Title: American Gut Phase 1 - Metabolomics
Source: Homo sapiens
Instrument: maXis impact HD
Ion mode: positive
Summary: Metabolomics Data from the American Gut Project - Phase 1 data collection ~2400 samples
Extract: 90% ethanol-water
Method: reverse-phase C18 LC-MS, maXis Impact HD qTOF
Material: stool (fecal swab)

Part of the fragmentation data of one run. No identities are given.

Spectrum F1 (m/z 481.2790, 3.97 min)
{481.2813 : 100.0; 464.2689 : 27.6; 463.2650 : 53.8; 445.2523 : 13.8; 436.2804 : 9.9; 432.1550 : 9.7; 427.2372 : 15.5; 421.2525 : 10.1; 409.2412 : 8.7; 385.2304 : 8.5; 367.1806 : 8.3; 328.8815 : 9.9; 209.1320 : 10.5; 197.1346 : 11.3; 161.0945 : 9.3; 147.0800 : 9.7; 133.1007 : 15.3; 99.0423 : 8.3}

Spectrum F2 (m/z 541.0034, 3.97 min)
{481.2600 : 12.4; 416.2219 : 12.3; 254.1462 : 10.6; 243.1559 : 12.8; 232.1242 : 13.0; 221.1374 : 24.7; 215.1239 : 11.1; 210.1163 : 17.2; 199.1273 : 11.6; 188.1057 : 13.3; 177.1109 : 70.1; 166.0905 : 14.9; 155.0997 : 16.4; 146.0911 : 13.8; 133.0843 : 100.0; 102.0669 : 10.8; 90.0638 : 11.3; 89.0582 : 89.4}

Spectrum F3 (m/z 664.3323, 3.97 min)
{664.3332 : 100.0; 539.2492 : 5.2; 495.2606 : 3.7; 418.1905 : 3.4; 417.1853 : 13.7; 416.1810 : 25.5; 373.1945 : 7.9; 372.1897 : 9.0; 371.1824 : 8.8; 357.1739 : 3.4; 343.1646 : 12.7; 273.1573 : 4.3; 240.1491 : 3.2; 221.0903 : 6.9; 205.0972 : 5.1; 191.0787 : 3.7; 166.0853 : 5.2; 148.0767 : 5.6}

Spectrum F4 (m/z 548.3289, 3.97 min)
{265.1614 : 7.0; 221.1400 : 21.2; 219.1153 : 7.8; 210.1183 : 10.1; 199.1243 : 22.2; 188.1021 : 12.9; 177.1114 : 70.1; 168.1057 : 14.0; 166.0906 : 15.3; 155.0977 : 20.8; 146.0950 : 15.9; 134.0867 : 6.1; 133.0831 : 67.1; 124.0799 : 15.8; 102.0667 : 19.6; 89.0584 : 100.0; 87.0423 : 7.9; 80.0551 : 9.0}

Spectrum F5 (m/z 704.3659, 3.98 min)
{704.3635 : 100.0; 702.3566 : 7.6; 661.3762 : 5.0; 660.3757 : 8.9; 591.3117 : 13.5; 561.2673 : 14.1; 466.2304 : 5.5; 464.2167 : 6.2; 458.2244 : 3.9; 457.2206 : 11.2; 456.2096 : 7.6; 413.2297 : 11.7; 345.1673 : 5.0; 344.1653 : 9.4; 343.1631 : 39.0; 225.1362 : 3.9; 150.0943 : 4.6; 148.0773 : 4.7}

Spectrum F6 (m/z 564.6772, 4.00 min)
{265.1600 : 9.9; 254.1443 : 13.6; 243.1501 : 8.8; 221.1353 : 22.0; 199.1252 : 23.8; 188.1017 : 8.7; 178.1134 : 12.2; 177.1121 : 60.0; 155.0969 : 25.9; 146.0933 : 18.3; 144.0770 : 12.7; 134.0869 : 10.6; 133.0851 : 100.0; 124.0793 : 17.6; 102.0667 : 19.2; 89.0584 : 70.7; 87.0447 : 7.2; 80.0527 : 12.6}

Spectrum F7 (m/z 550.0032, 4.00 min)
{397.2390 : 7.8; 271.1709 : 7.0; 221.1413 : 8.9; 210.1106 : 9.7; 199.1242 : 19.9; 199.0988 : 9.4; 190.1216 : 9.0; 188.1027 : 8.5; 177.1094 : 45.2; 168.1056 : 18.5; 155.0986 : 14.9; 146.0925 : 23.0; 133.0840 : 100.0; 131.0701 : 7.1; 124.0797 : 15.5; 102.0669 : 13.2; 89.0573 : 53.9; 80.0532 : 16.9}

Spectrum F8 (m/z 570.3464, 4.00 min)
{563.3399 : 10.5; 563.0121 : 13.6; 265.1636 : 34.1; 254.1411 : 15.1; 252.1682 : 11.7; 235.7969 : 10.9; 221.1337 : 20.3; 210.1162 : 21.2; 199.1252 : 17.1; 188.1047 : 21.1; 177.1112 : 97.0; 175.0976 : 13.9; 166.0880 : 20.6; 155.0973 : 30.7; 133.0845 : 100.0; 131.0713 : 11.7; 89.0586 : 83.8; 80.0547 : 14.9}

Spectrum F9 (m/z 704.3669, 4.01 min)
{704.3651 : 100.0; 660.3743 : 14.3; 591.3168 : 15.2; 580.2873 : 5.8; 562.2712 : 8.4; 561.2703 : 12.0; 457.2126 : 6.4; 456.2106 : 14.9; 414.2283 : 4.9; 413.2293 : 10.0; 412.2263 : 9.1; 344.1689 : 18.0; 343.1663 : 44.8; 325.1555 : 6.1; 299.1697 : 5.5; 283.1485 : 5.1; 247.1439 : 5.0; 89.0561 : 4.8}

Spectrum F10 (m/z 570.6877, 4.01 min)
{437.2322 : 11.1; 276.1491 : 12.9; 254.1437 : 14.4; 221.1409 : 40.6; 207.1242 : 12.9; 199.1246 : 29.9; 188.1042 : 34.8; 177.1110 : 73.2; 173.0479 : 12.2; 166.0895 : 35.0; 155.0961 : 27.9; 146.0946 : 11.5; 144.0753 : 16.6; 134.0873 : 13.1; 133.0848 : 100.0; 117.0908 : 31.0; 89.0580 : 73.8; 87.0446 : 12.9}

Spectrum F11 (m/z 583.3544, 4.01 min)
{547.3318 : 9.5; 287.1761 : 10.5; 221.1360 : 21.9; 219.1136 : 7.7; 210.1145 : 10.4; 199.1229 : 14.7; 190.1184 : 9.4; 188.1023 : 16.1; 178.1150 : 17.2; 177.1101 : 52.4; 166.0900 : 8.3; 134.0881 : 10.0; 133.0839 : 100.0; 131.0671 : 7.8; 124.0790 : 27.0; 89.0580 : 81.5; 87.0416 : 11.5; 80.0544 : 10.4}

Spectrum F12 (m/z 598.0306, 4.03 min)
{598.0285 : 16.1; 594.6816 : 16.3; 592.7102 : 12.1; 287.1879 : 12.1; 274.1818 : 11.9; 265.1536 : 23.6; 243.1509 : 14.2; 239.1466 : 10.9; 221.1377 : 32.6; 210.1211 : 25.3; 199.1256 : 36.8; 188.1025 : 12.5; 177.1117 : 74.5; 166.0915 : 14.2; 133.0848 : 100.0; 117.0894 : 11.7; 113.0589 : 11.3; 89.0589 : 66.3}

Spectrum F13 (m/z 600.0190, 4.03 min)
{594.6768 : 11.3; 594.0220 : 12.1; 463.2555 : 11.3; 271.1752 : 9.4; 265.1649 : 10.2; 243.1404 : 10.2; 232.1337 : 9.5; 221.1385 : 24.2; 210.1171 : 9.5; 199.1247 : 21.9; 188.1023 : 12.7; 177.1097 : 41.6; 166.0886 : 19.6; 155.0992 : 17.5; 144.0736 : 17.2; 134.0889 : 10.8; 133.0846 : 95.2; 89.0583 : 100.0}

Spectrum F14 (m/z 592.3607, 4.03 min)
{465.2222 : 16.8; 344.1671 : 19.9; 343.1661 : 23.9; 333.1778 : 14.9; 243.1495 : 16.0; 232.1328 : 25.0; 221.1368 : 34.9; 199.1250 : 26.6; 178.1161 : 14.7; 177.1104 : 64.2; 155.0999 : 16.3; 146.0922 : 37.2; 133.0848 : 100.0; 124.0800 : 26.1; 102.0675 : 17.7; 89.0583 : 98.2; 87.0427 : 16.0; 80.0557 : 14.2}

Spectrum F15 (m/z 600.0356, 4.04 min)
{598.2938 : 14.4; 592.3643 : 22.5; 329.1917 : 15.7; 309.1885 : 19.7; 265.1629 : 25.5; 243.1480 : 30.2; 232.1279 : 13.7; 221.1386 : 30.7; 210.1158 : 23.4; 177.1124 : 57.1; 144.0753 : 20.8; 133.0850 : 100.0; 124.0812 : 21.5; 117.0941 : 15.9; 114.0617 : 13.1; 102.0675 : 18.2; 89.0579 : 77.5; 87.0466 : 14.4}

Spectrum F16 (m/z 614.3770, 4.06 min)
{611.3372 : 11.2; 609.0342 : 11.5; 353.2194 : 14.4; 243.1507 : 22.2; 232.1270 : 18.2; 221.1372 : 28.8; 210.1150 : 19.5; 199.1269 : 14.9; 190.1238 : 12.8; 188.1045 : 25.1; 180.1046 : 10.9; 177.1109 : 40.6; 166.0889 : 23.2; 155.0999 : 18.2; 144.0760 : 11.2; 133.0840 : 59.0; 124.0791 : 19.4; 89.0583 : 100.0}

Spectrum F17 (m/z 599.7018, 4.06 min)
{596.8477 : 11.5; 594.0207 : 10.8; 397.2484 : 11.5; 338.1321 : 9.4; 265.1682 : 18.8; 254.1424 : 16.7; 243.1456 : 15.3; 221.1398 : 30.8; 210.1232 : 21.6; 199.1249 : 11.5; 177.1097 : 49.0; 166.0650 : 9.6; 146.0878 : 28.7; 133.0846 : 31.3; 131.0559 : 9.4; 117.0898 : 10.1; 115.0689 : 9.9; 89.0574 : 100.0}

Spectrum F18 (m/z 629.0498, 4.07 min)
{622.3806 : 19.5; 620.3828 : 13.3; 507.2662 : 26.8; 505.2406 : 54.9; 329.1378 : 19.2; 265.1624 : 13.8; 252.1701 : 13.3; 243.1497 : 23.3; 221.1394 : 42.3; 199.1222 : 35.4; 177.1107 : 75.5; 155.0985 : 20.9; 146.0907 : 19.2; 144.0753 : 21.4; 133.0837 : 100.0; 102.0643 : 14.3; 89.0588 : 69.3; 87.0405 : 17.6}

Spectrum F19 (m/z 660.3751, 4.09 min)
{660.3751 : 100.0; 658.7098 : 7.0; 658.3784 : 16.3; 658.3251 : 6.0; 657.3138 : 13.1; 534.2520 : 8.7; 413.2312 : 25.8; 412.2236 : 24.1; 398.2090 : 7.2; 325.1520 : 6.0; 271.1484 : 5.6; 247.1419 : 11.2; 210.1157 : 5.6; 188.1041 : 7.5; 177.1069 : 5.7; 144.0728 : 7.4; 133.0835 : 11.6; 89.0584 : 6.7}

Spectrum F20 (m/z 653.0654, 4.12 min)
{637.2896 : 17.7; 635.2828 : 14.6; 525.2219 : 14.6; 514.2273 : 16.8; 445.1604 : 17.7; 301.1515 : 42.0; 276.8453 : 14.0; 265.1618 : 14.3; 243.1560 : 25.2; 221.1409 : 29.7; 177.1095 : 48.7; 166.0912 : 14.8; 147.0990 : 15.4; 133.0845 : 100.0; 124.0810 : 23.3; 117.0883 : 19.3; 102.0660 : 19.0; 89.0586 : 70.8}

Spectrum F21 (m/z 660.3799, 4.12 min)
{660.3741 : 100.0; 658.7231 : 9.2; 658.3170 : 6.3; 657.3117 : 8.4; 535.2863 : 6.1; 413.2275 : 41.8; 412.2232 : 16.0; 343.1697 : 7.8; 325.1494 : 6.7; 303.1314 : 6.9; 301.1563 : 7.4; 265.1526 : 6.5; 247.1457 : 7.4; 221.1393 : 19.9; 177.1072 : 17.6; 166.0859 : 7.7; 133.0853 : 21.9; 89.0578 : 23.5}

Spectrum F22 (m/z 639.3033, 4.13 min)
{639.3021 : 100.0; 621.2869 : 5.0; 516.2372 : 8.9; 432.1818 : 5.8; 431.1759 : 16.6; 430.1682 : 13.3; 429.1650 : 45.1; 413.1646 : 4.6; 401.1756 : 6.2; 329.1483 : 9.0; 328.1429 : 11.0; 302.1566 : 16.2; 301.1533 : 52.4; 285.1241 : 5.0; 273.1614 : 5.5; 257.1268 : 5.6; 177.1084 : 6.1; 133.0844 : 9.2}

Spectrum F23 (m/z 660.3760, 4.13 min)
{660.3789 : 100.0; 657.3131 : 8.4; 653.0648 : 8.7; 447.1780 : 8.0; 414.2204 : 10.2; 413.2309 : 69.2; 412.2254 : 40.2; 343.1613 : 10.6; 283.1418 : 8.0; 265.1653 : 9.2; 258.1453 : 8.5; 243.1564 : 8.0; 199.1246 : 13.7; 188.1051 : 11.6; 177.1113 : 12.7; 133.0856 : 21.1; 89.0591 : 10.1; 80.0543 : 7.9}

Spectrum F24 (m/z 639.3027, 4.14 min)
{639.3011 : 100.0; 621.2859 : 6.4; 516.2347 : 7.2; 498.2191 : 6.4; 432.1792 : 3.6; 431.1772 : 17.3; 430.1670 : 17.0; 429.1651 : 35.0; 401.1693 : 4.4; 371.1582 : 4.3; 329.1437 : 12.2; 328.1389 : 5.0; 303.1304 : 4.4; 302.1547 : 8.7; 301.1528 : 41.1; 300.1430 : 4.5; 273.1582 : 3.1; 257.1249 : 3.8}

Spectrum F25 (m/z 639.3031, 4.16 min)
{639.3033 : 100.0; 637.2932 : 3.7; 622.2908 : 3.8; 517.2335 : 4.1; 516.2333 : 7.9; 498.2234 : 6.0; 432.1827 : 3.9; 431.1815 : 17.6; 430.1652 : 5.5; 429.1642 : 36.7; 385.1791 : 3.8; 329.1497 : 9.5; 328.1465 : 7.2; 321.1438 : 3.7; 303.1664 : 3.8; 303.1342 : 5.0; 302.1594 : 13.2; 301.1535 : 52.1}

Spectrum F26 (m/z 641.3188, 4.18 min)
{641.3148 : 65.4; 639.3043 : 100.0; 517.2322 : 13.1; 516.2334 : 23.6; 431.1807 : 20.0; 430.1694 : 32.1; 429.1657 : 73.6; 413.1729 : 14.0; 398.2021 : 20.9; 329.1502 : 13.0; 328.1416 : 14.4; 308.1124 : 20.8; 303.1638 : 27.4; 302.1567 : 27.0; 301.1546 : 95.4; 273.1215 : 19.4; 257.1259 : 14.7; 180.1018 : 53.3}

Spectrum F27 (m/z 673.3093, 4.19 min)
{673.3108 : 100.0; 671.2901 : 21.7; 653.2866 : 22.0; 593.2567 : 18.7; 551.2385 : 21.0; 550.2379 : 32.3; 535.2485 : 25.7; 465.1852 : 19.7; 463.1664 : 25.0; 447.1803 : 26.7; 446.1613 : 25.3; 427.1499 : 20.7; 329.1485 : 16.7; 319.1280 : 45.7; 303.1303 : 20.3; 192.1005 : 30.7; 164.1058 : 38.3; 124.0759 : 34.0}

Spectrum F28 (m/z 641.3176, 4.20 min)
{641.3160 : 70.3; 639.3008 : 100.0; 605.3013 : 16.7; 516.2280 : 49.9; 433.1987 : 13.6; 430.1678 : 19.6; 429.1636 : 31.2; 399.2160 : 12.0; 398.2071 : 20.8; 328.1398 : 12.3; 309.1165 : 16.9; 308.1070 : 46.2; 303.1723 : 56.0; 302.1594 : 12.3; 301.1536 : 35.9; 280.1129 : 13.4; 180.1000 : 47.0; 162.0881 : 14.7}

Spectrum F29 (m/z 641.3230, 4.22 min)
{639.2989 : 100.0; 621.2928 : 11.6; 517.2375 : 15.4; 516.2341 : 51.0; 498.2198 : 11.6; 433.1957 : 14.0; 431.1797 : 27.2; 430.1670 : 22.5; 429.1637 : 44.3; 398.2011 : 20.1; 308.1096 : 29.9; 304.1780 : 22.4; 303.1710 : 47.9; 301.1514 : 25.7; 257.1297 : 12.2; 209.1245 : 14.3; 208.0965 : 11.3; 180.1003 : 50.9}

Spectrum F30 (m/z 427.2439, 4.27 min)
{427.2431 : 100.0; 409.7782 : 3.0; 409.1632 : 3.2; 377.1403 : 3.0; 371.2612 : 2.9; 367.1679 : 3.5; 366.1541 : 3.4; 364.2110 : 3.2; 355.2637 : 3.2; 355.1909 : 3.1; 305.1352 : 5.6; 303.1213 : 3.4; 214.1298 : 3.2; 169.1115 : 3.2; 140.1007 : 3.3; 136.0719 : 2.9; 126.0864 : 3.5; 117.0882 : 5.0}

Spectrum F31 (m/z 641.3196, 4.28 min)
{641.3174 : 100.0; 639.2971 : 44.5; 623.3264 : 13.9; 516.2298 : 32.9; 480.2130 : 15.1; 430.1749 : 15.5; 429.1662 : 28.1; 398.2118 : 21.7; 328.1361 : 16.6; 308.1115 : 89.6; 304.1725 : 32.5; 303.1684 : 42.2; 301.1553 : 24.8; 257.1275 : 13.9; 221.1364 : 15.9; 180.1015 : 73.1; 177.1117 : 15.7; 133.0852 : 25.7}

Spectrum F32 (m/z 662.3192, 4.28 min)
{662.3198 : 100.0; 541.2693 : 15.2; 455.1784 : 28.3; 443.6715 : 15.5; 421.2213 : 21.4; 413.2321 : 15.2; 362.2062 : 38.2; 352.1232 : 16.5; 343.1563 : 17.1; 332.1960 : 26.1; 287.1347 : 15.5; 273.1582 : 24.2; 269.0895 : 18.9; 254.1414 : 15.8; 207.1095 : 81.1; 202.0866 : 15.2; 183.0884 : 17.7; 166.0862 : 17.7}

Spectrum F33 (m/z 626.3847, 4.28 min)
{624.3369 : 4.0; 624.0366 : 28.8; 623.0350 : 100.0; 622.0346 : 4.1; 541.0071 : 8.6; 500.2479 : 5.9; 456.9885 : 3.8; 393.9641 : 4.6; 302.1709 : 3.7; 301.1507 : 4.1; 228.9044 : 5.0; 216.0546 : 3.7; 212.9124 : 4.3; 199.1282 : 6.8; 177.1122 : 4.4; 144.0742 : 4.9; 133.0828 : 5.8; 89.0562 : 5.9}

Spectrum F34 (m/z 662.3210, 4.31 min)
{662.3163 : 100.0; 659.3502 : 8.7; 619.3297 : 9.5; 421.2266 : 26.6; 377.2356 : 9.5; 363.2149 : 13.2; 362.2090 : 25.7; 346.1890 : 9.7; 328.1635 : 8.3; 271.1645 : 7.8; 232.0796 : 8.9; 207.1109 : 15.8; 180.1017 : 12.5; 177.1064 : 11.6; 155.1024 : 8.2; 144.0713 : 7.6; 133.0854 : 21.5; 89.0593 : 32.1}

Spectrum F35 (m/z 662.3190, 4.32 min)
{662.3203 : 100.0; 618.3337 : 14.6; 465.2269 : 7.7; 455.1830 : 8.5; 421.2226 : 31.1; 419.2095 : 8.2; 363.2112 : 9.8; 362.2100 : 35.8; 360.2079 : 8.7; 273.1563 : 9.3; 271.1375 : 9.0; 257.1293 : 8.3; 221.1334 : 13.6; 188.1012 : 8.2; 133.0834 : 10.8; 124.0823 : 8.3; 102.0707 : 9.8; 89.0558 : 13.6}

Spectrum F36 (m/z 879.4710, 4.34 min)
{879.4644 : 87.9; 877.4378 : 20.3; 794.4000 : 12.4; 755.3903 : 14.8; 741.7805 : 11.7; 679.9059 : 15.2; 640.2079 : 11.0; 633.3162 : 12.1; 632.3124 : 38.3; 631.3161 : 100.0; 508.2472 : 26.6; 507.2461 : 12.1; 506.2313 : 23.4; 459.2242 : 12.1; 375.1931 : 17.6; 349.1347 : 13.1; 343.1628 : 12.4; 180.0998 : 11.0}

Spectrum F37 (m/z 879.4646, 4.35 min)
{879.4672 : 100.0; 634.3324 : 8.6; 633.3204 : 9.7; 632.3076 : 8.4; 631.3124 : 78.5; 509.2378 : 8.8; 508.2433 : 31.7; 507.2767 : 7.8; 507.2294 : 20.5; 506.2410 : 7.5; 448.2352 : 9.5; 448.2153 : 8.6; 434.9542 : 8.4; 434.2034 : 14.9; 375.1955 : 10.3; 344.1644 : 14.2; 283.1305 : 9.7; 205.0957 : 12.5}

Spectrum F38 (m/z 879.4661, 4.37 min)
{879.4662 : 99.5; 633.3237 : 24.7; 632.3116 : 31.6; 631.3150 : 100.0; 607.7948 : 11.8; 557.2721 : 8.7; 508.2368 : 18.2; 507.2368 : 23.6; 506.2240 : 10.5; 487.4492 : 9.3; 448.2299 : 12.9; 434.2194 : 29.1; 390.2098 : 11.6; 373.9956 : 8.7; 343.1633 : 11.6; 287.1416 : 9.8; 147.0257 : 8.7; 143.0748 : 8.5}

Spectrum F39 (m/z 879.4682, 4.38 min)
{879.4692 : 100.0; 877.4477 : 8.1; 633.3251 : 21.9; 632.3134 : 15.6; 631.3143 : 67.5; 590.3318 : 6.7; 589.3193 : 5.9; 586.2741 : 6.5; 509.2448 : 7.0; 508.2427 : 23.1; 507.2390 : 31.9; 506.2265 : 15.0; 449.2291 : 6.4; 434.2092 : 19.6; 390.2122 : 6.9; 375.1851 : 8.3; 344.1773 : 6.2; 343.1617 : 5.9}

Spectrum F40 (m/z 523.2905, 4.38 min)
{523.2878 : 58.2; 516.2874 : 7.9; 470.9466 : 9.8; 399.2037 : 38.3; 398.2065 : 100.0; 366.1348 : 7.9; 342.1388 : 10.8; 295.1597 : 8.1; 274.1282 : 17.9; 259.0579 : 8.4; 233.0680 : 7.9; 221.7893 : 8.6; 215.1206 : 7.9; 213.1086 : 7.7; 192.0967 : 8.1; 133.0870 : 16.3; 89.0609 : 9.6; 85.0198 : 9.3}

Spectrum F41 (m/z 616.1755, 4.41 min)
{331.9597 : 14.4; 265.1656 : 16.1; 254.1377 : 13.6; 247.9294 : 12.3; 246.9238 : 11.8; 243.9381 : 19.2; 221.1351 : 46.4; 219.1194 : 12.3; 206.9641 : 14.1; 193.1156 : 14.6; 188.1059 : 17.9; 177.1107 : 51.8; 166.0878 : 20.5; 155.0971 : 24.1; 133.0841 : 35.4; 89.0582 : 100.0; 87.0409 : 28.2; 80.0534 : 27.2}

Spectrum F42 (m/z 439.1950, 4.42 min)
{439.1946 : 100.0; 437.1721 : 5.8; 431.2335 : 6.1; 402.9592 : 5.9; 381.1876 : 5.4; 380.1743 : 10.5; 379.1701 : 9.7; 373.0379 : 5.0; 356.1173 : 4.6; 350.6554 : 5.2; 339.1514 : 5.2; 284.1484 : 4.8; 211.1531 : 5.8; 175.1149 : 5.0; 164.1030 : 5.4; 157.0994 : 5.0; 125.0828 : 8.1; 124.0716 : 7.7}

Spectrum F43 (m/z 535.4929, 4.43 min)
{532.2754 : 14.1; 385.0892 : 14.1; 325.1233 : 15.4; 312.1826 : 10.7; 239.1432 : 11.5; 221.1422 : 10.2; 199.1269 : 14.9; 177.1110 : 29.5; 168.1074 : 12.0; 155.0981 : 39.9; 146.0925 : 22.2; 134.0871 : 20.1; 133.0834 : 49.1; 124.0811 : 32.9; 102.0661 : 37.1; 89.0569 : 100.0; 87.0444 : 17.0; 80.0523 : 15.1}

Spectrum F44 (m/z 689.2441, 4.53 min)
{689.2365 : 100.0; 663.9324 : 13.6; 622.0286 : 11.8; 617.2888 : 12.7; 593.6675 : 13.3; 359.0327 : 10.4; 327.1295 : 13.3; 323.6770 : 9.8; 318.6599 : 10.1; 301.1526 : 43.9; 226.9539 : 15.6; 221.1387 : 12.4; 177.1163 : 20.8; 133.0866 : 16.8; 124.0769 : 15.3; 117.0899 : 12.4; 116.0789 : 11.6; 87.0391 : 9.8}

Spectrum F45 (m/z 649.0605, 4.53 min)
{639.3747 : 9.9; 457.3123 : 9.6; 276.1520 : 11.1; 254.1413 : 21.9; 229.8172 : 9.6; 221.1368 : 19.8; 210.1236 : 11.3; 199.1215 : 28.2; 190.1161 : 25.7; 177.1114 : 38.8; 175.0982 : 12.5; 168.1062 : 11.3; 146.0921 : 19.5; 133.0842 : 100.0; 124.0801 : 29.2; 102.0665 : 35.3; 89.0581 : 91.6; 80.0528 : 32.9}

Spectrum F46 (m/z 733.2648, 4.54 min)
{733.2704 : 100.0; 712.3596 : 12.2; 580.2860 : 5.5; 567.2451 : 5.9; 480.0458 : 5.4; 395.1663 : 6.7; 389.6710 : 5.4; 386.0959 : 8.3; 378.1591 : 5.0; 301.1561 : 7.3; 282.1754 : 6.2; 194.0542 : 7.0; 193.1080 : 6.2; 193.0484 : 6.5; 183.1503 : 5.2; 177.1100 : 15.6; 124.0855 : 7.0; 87.0438 : 6.8}

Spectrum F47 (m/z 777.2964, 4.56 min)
{777.2952 : 100.0; 775.4025 : 4.1; 773.3391 : 7.0; 436.1842 : 5.2; 430.1252 : 4.6; 387.0995 : 4.9; 386.0933 : 5.2; 385.0900 : 6.2; 331.1953 : 4.5; 297.1808 : 4.4; 265.1701 : 5.5; 251.8075 : 4.1; 237.0724 : 4.7; 208.1431 : 4.4; 193.0466 : 7.6; 177.1092 : 6.9; 146.0954 : 4.6; 133.0841 : 13.2}

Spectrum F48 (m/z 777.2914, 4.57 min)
{777.2895 : 100.0; 773.1228 : 6.8; 579.1096 : 6.0; 540.6685 : 6.8; 478.2018 : 6.0; 477.2763 : 6.8; 433.1254 : 6.8; 419.2290 : 15.7; 400.0201 : 7.6; 386.0964 : 15.7; 385.0906 : 9.1; 345.1675 : 7.0; 333.3503 : 7.0; 238.9715 : 5.8; 215.1156 : 5.8; 177.1093 : 11.1; 117.0887 : 6.6; 89.0584 : 6.4}

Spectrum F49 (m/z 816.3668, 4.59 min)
{816.3669 : 82.0; 800.3442 : 12.3; 799.3333 : 13.4; 750.5844 : 9.6; 650.9567 : 9.3; 429.1175 : 26.0; 385.0916 : 100.0; 341.0618 : 11.2; 303.0381 : 10.9; 296.1137 : 8.2; 281.1006 : 12.8; 278.1526 : 13.1; 274.1113 : 10.4; 250.8601 : 8.2; 193.0520 : 25.4; 177.1077 : 15.8; 166.0853 : 8.2; 89.0608 : 15.0}

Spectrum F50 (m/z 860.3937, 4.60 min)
{860.3944 : 100.0; 857.5190 : 6.5; 857.3162 : 7.6; 856.9971 : 9.0; 844.3892 : 7.6; 843.3699 : 12.0; 805.7739 : 7.0; 583.3356 : 7.4; 561.1958 : 10.4; 473.1518 : 7.4; 462.0954 : 6.8; 458.3275 : 7.0; 429.1100 : 20.9; 385.0925 : 27.7; 359.0814 : 17.4; 194.0503 : 9.7; 193.0493 : 29.7; 133.0849 : 6.3}

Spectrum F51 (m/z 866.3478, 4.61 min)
{866.3424 : 100.0; 845.1116 : 8.8; 804.7465 : 7.7; 699.3356 : 8.5; 690.2554 : 8.5; 678.2773 : 9.4; 620.0133 : 8.5; 556.2217 : 7.7; 481.0846 : 9.9; 476.0431 : 7.4; 466.1921 : 7.7; 430.2107 : 7.4; 419.9332 : 8.3; 385.1450 : 8.8; 314.1482 : 7.4; 215.0305 : 12.4; 211.1651 : 8.0; 137.1213 : 9.6}

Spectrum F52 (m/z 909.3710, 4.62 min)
{909.3774 : 100.0; 906.4354 : 8.6; 905.4457 : 16.2; 894.3969 : 7.0; 880.7090 : 7.0; 866.0999 : 5.4; 714.6999 : 6.0; 700.2408 : 5.1; 614.8442 : 7.0; 574.2073 : 5.8; 504.1837 : 6.3; 414.9672 : 6.0; 387.0948 : 5.4; 386.0991 : 9.8; 385.0948 : 7.3; 360.0797 : 7.6; 265.1666 : 6.7; 133.0802 : 6.6}

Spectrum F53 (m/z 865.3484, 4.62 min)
{865.3479 : 100.0; 862.4378 : 7.9; 847.0346 : 8.1; 844.4121 : 6.5; 779.3072 : 9.0; 700.3257 : 6.2; 617.2195 : 6.0; 444.3165 : 6.2; 429.1557 : 6.2; 388.7885 : 6.7; 347.3873 : 6.0; 318.2105 : 8.8; 281.0838 : 5.8; 265.1577 : 7.3; 243.2082 : 8.5; 178.1194 : 6.9; 133.0827 : 22.1; 111.1142 : 7.5}

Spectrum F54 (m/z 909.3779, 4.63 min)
{909.3738 : 100.0; 906.4324 : 7.5; 906.2698 : 5.2; 905.4206 : 9.6; 900.8580 : 5.2; 890.4407 : 6.1; 847.9468 : 6.1; 788.1605 : 13.2; 765.4113 : 6.4; 626.6647 : 5.5; 560.5927 : 5.8; 551.3006 : 6.5; 386.1012 : 6.2; 385.0874 : 12.2; 243.1394 : 5.0; 237.0706 : 6.5; 180.0332 : 4.7; 83.0470 : 4.4}

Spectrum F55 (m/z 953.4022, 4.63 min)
{953.3969 : 100.0; 950.4058 : 10.2; 949.4364 : 9.8; 777.3180 : 6.0; 647.2069 : 7.9; 646.2774 : 6.7; 549.6782 : 6.2; 504.6595 : 5.8; 467.1201 : 6.4; 429.1148 : 12.5; 386.0928 : 11.4; 385.0967 : 22.7; 360.0699 : 6.9; 359.0496 : 6.7; 302.1573 : 6.4; 271.1529 : 8.7; 221.1484 : 7.1; 212.8536 : 7.9}

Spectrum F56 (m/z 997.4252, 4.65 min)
{997.4286 : 100.0; 994.8745 : 10.0; 994.4695 : 15.5; 993.4868 : 23.8; 964.8662 : 11.7; 708.2488 : 9.7; 669.1653 : 13.2; 474.1451 : 10.3; 435.2170 : 11.4; 429.1255 : 9.4; 428.6987 : 9.4; 386.0980 : 12.6; 385.0743 : 9.1; 353.8687 : 8.8; 315.1291 : 9.4; 226.0539 : 10.0; 131.0794 : 10.9; 129.0506 : 9.1}

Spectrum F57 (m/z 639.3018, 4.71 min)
{639.3024 : 100.0; 637.2897 : 27.6; 517.2331 : 9.8; 516.2305 : 22.8; 432.1886 : 9.0; 431.1742 : 22.8; 430.1757 : 9.9; 429.1658 : 33.7; 413.1750 : 15.1; 329.1496 : 16.4; 328.1387 : 17.5; 303.1321 : 12.9; 302.1524 : 12.7; 301.1534 : 84.0; 257.1295 : 8.9; 241.1339 : 8.2; 229.1299 : 16.8; 209.1286 : 10.6}

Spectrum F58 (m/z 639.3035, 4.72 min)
{639.3026 : 100.0; 637.2892 : 40.9; 517.2317 : 11.3; 516.2297 : 13.0; 431.1822 : 36.6; 430.1695 : 8.7; 429.1655 : 27.3; 413.1700 : 11.8; 330.1528 : 7.2; 329.1422 : 9.5; 328.1406 : 9.2; 303.1364 : 6.4; 302.1554 : 13.9; 301.1535 : 62.3; 257.1283 : 9.9; 243.1470 : 6.7; 133.0820 : 6.3; 124.0766 : 5.7}

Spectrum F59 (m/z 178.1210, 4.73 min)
{178.1219 : 100.0; 154.9380 : 6.9; 151.9967 : 6.6; 119.0511 : 18.3; 118.0946 : 9.6}

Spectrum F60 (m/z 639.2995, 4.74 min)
{639.3049 : 100.0; 637.2901 : 50.6; 517.2356 : 8.4; 516.2358 : 20.8; 431.1815 : 20.7; 430.1669 : 4.0; 429.1664 : 32.7; 413.1716 : 5.0; 401.1724 : 4.1; 383.1566 : 3.9; 329.1439 : 6.6; 328.1445 : 10.7; 302.1602 : 13.5; 301.1549 : 50.1; 288.1428 : 4.2; 286.1280 : 6.6; 284.1456 : 5.7; 133.0837 : 5.4}

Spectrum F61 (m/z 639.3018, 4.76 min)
{639.3003 : 100.0; 637.2889 : 22.8; 516.2328 : 28.7; 432.1729 : 8.4; 431.1774 : 32.3; 430.1661 : 19.9; 429.1684 : 40.2; 413.1670 : 11.9; 401.1693 : 16.8; 355.2661 : 7.6; 329.1446 : 8.5; 328.1423 : 9.5; 302.1605 : 14.4; 301.1541 : 70.0; 285.1214 : 8.9; 273.1556 : 10.8; 257.1289 : 10.2; 229.1336 : 7.4}

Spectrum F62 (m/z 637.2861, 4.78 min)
{637.2880 : 98.3; 634.2627 : 10.8; 516.2341 : 10.6; 431.1820 : 32.0; 429.1655 : 46.2; 371.1542 : 11.1; 329.1489 : 10.7; 328.1439 : 19.2; 303.1325 : 7.7; 302.1558 : 24.8; 301.1534 : 100.0; 300.1404 : 12.2; 288.1459 : 7.8; 273.1607 : 13.5; 257.1269 : 13.7; 241.1316 : 10.7; 229.1316 : 12.4; 164.1063 : 7.9}

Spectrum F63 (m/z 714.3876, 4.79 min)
{714.3822 : 100.0; 687.3043 : 8.1; 655.2971 : 6.7; 591.3149 : 20.2; 590.2984 : 40.6; 589.2968 : 50.9; 577.2913 : 7.9; 466.2256 : 11.7; 465.2173 : 22.1; 464.2203 : 73.9; 464.1665 : 8.1; 346.1888 : 8.1; 331.1700 : 8.6; 301.1540 : 17.5; 199.1317 : 7.2; 177.1066 : 8.4; 133.0855 : 21.6; 89.0555 : 11.2}

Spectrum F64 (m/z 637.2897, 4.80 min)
{637.2836 : 100.0; 634.2563 : 10.6; 517.2231 : 9.5; 516.2328 : 28.0; 431.1830 : 22.2; 430.1623 : 12.8; 429.1628 : 29.2; 413.1725 : 9.9; 371.1579 : 8.2; 329.1487 : 13.6; 328.1403 : 10.8; 303.1349 : 8.7; 302.1576 : 19.0; 301.1518 : 98.5; 273.1600 : 16.7; 271.1377 : 8.2; 257.1277 : 12.5; 155.0974 : 10.8}

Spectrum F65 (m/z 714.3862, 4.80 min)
{714.3869 : 100.0; 591.3137 : 22.0; 590.3024 : 49.8; 589.3039 : 85.9; 466.2330 : 19.8; 465.2298 : 29.3; 464.2169 : 58.2; 436.2281 : 9.9; 404.2020 : 7.9; 392.1966 : 11.7; 391.2053 : 9.9; 386.1478 : 9.7; 359.1779 : 10.4; 333.1836 : 12.6; 262.0838 : 7.5; 155.0970 : 14.5; 144.0765 : 8.1; 133.0817 : 19.4}

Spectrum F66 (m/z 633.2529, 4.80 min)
{633.2531 : 81.2; 631.2758 : 45.7; 439.1894 : 19.8; 371.2269 : 18.4; 365.1447 : 17.1; 355.1687 : 19.8; 347.1281 : 23.9; 301.1522 : 100.0; 299.1423 : 26.6; 275.1350 : 18.8; 257.1262 : 20.1; 255.1124 : 19.8; 225.0988 : 19.5; 215.1298 : 17.1; 177.1083 : 36.5; 133.0837 : 29.3; 124.0782 : 39.6; 89.0574 : 45.4}

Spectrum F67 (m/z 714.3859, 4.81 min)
{714.3834 : 88.2; 591.3199 : 25.5; 590.3062 : 60.9; 589.2979 : 97.0; 467.2226 : 14.2; 466.2334 : 13.0; 465.2124 : 40.0; 464.2160 : 100.0; 422.2078 : 11.5; 406.2133 : 13.9; 404.1928 : 20.0; 392.1925 : 23.3; 389.1740 : 12.4; 332.1721 : 11.2; 301.1500 : 11.8; 265.1582 : 17.0; 237.1390 : 11.2; 89.0598 : 13.9}

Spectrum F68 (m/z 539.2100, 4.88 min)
{539.2141 : 100.0; 530.8218 : 8.3; 481.2370 : 8.0; 472.1357 : 7.8; 470.2577 : 7.2; 431.0915 : 7.2; 417.1779 : 9.6; 372.0809 : 8.8; 298.9268 : 7.5; 297.8060 : 10.3; 277.1263 : 7.2; 233.1723 : 11.4; 222.0294 : 9.3; 168.1089 : 8.3; 163.1564 : 15.0; 117.0879 : 8.0; 113.0569 : 7.5; 102.0689 : 7.8}

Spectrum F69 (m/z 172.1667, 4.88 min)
{172.1681 : 100.0; 160.0700 : 8.0; 149.9416 : 5.8; 149.9220 : 4.4; 148.0160 : 9.8; 130.0596 : 40.0; 130.0060 : 6.6}

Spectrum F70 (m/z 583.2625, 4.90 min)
{583.2565 : 100.0; 317.1498 : 6.8; 300.1398 : 8.0; 299.1377 : 18.2; 298.1293 : 38.3; 297.1205 : 56.2; 295.1059 : 7.7; 279.1164 : 6.9; 272.1190 : 6.6; 269.1289 : 6.8; 240.1215 : 8.3; 237.1013 : 10.4; 221.1464 : 9.6; 201.1060 : 7.2; 177.1116 : 18.4; 133.0893 : 11.6; 124.0791 : 12.4; 102.0677 : 10.4}

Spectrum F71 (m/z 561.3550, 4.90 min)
{561.3575 : 100.0; 558.2137 : 9.1; 548.7552 : 10.1; 543.1664 : 11.3; 540.7205 : 9.7; 516.9927 : 8.8; 515.5751 : 9.4; 405.0043 : 8.5; 353.1821 : 8.8; 348.1768 : 10.4; 309.0472 : 9.1; 285.8010 : 10.4; 283.1812 : 10.4; 275.0898 : 10.1; 271.1372 : 9.1; 258.2375 : 8.8; 213.1076 : 8.2; 134.0241 : 8.2}

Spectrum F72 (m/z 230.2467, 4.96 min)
{230.2443 : 100.0; 212.1302 : 7.6; 201.0328 : 6.0; 188.0912 : 8.9; 187.9864 : 5.3; 187.9524 : 12.6; 164.9421 : 7.9; 158.9924 : 7.9}

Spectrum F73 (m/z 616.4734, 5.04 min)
{616.4689 : 89.1; 558.0150 : 40.0; 540.0081 : 72.7; 477.9882 : 51.8; 415.9734 : 45.5; 413.9782 : 46.4; 393.9637 : 79.1; 373.9560 : 40.0; 351.9625 : 41.8; 349.9654 : 43.6; 331.9481 : 94.5; 291.2119 : 57.3; 267.9360 : 40.9; 247.9312 : 89.1; 246.9195 : 49.1; 243.9458 : 100.0; 227.9252 : 39.1; 131.0671 : 40.9}

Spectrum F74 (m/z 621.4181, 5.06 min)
{621.4194 : 100.0; 558.0185 : 16.1; 540.0048 : 37.0; 477.9913 : 22.1; 475.9897 : 7.8; 455.9886 : 10.6; 413.9728 : 7.8; 393.9689 : 18.1; 331.9533 : 13.7; 329.9521 : 7.9; 311.9456 : 8.1; 309.9479 : 8.3; 290.9251 : 8.2; 289.9410 : 9.0; 267.9423 : 8.4; 247.9335 : 11.3; 245.9365 : 8.1; 227.9247 : 10.5}
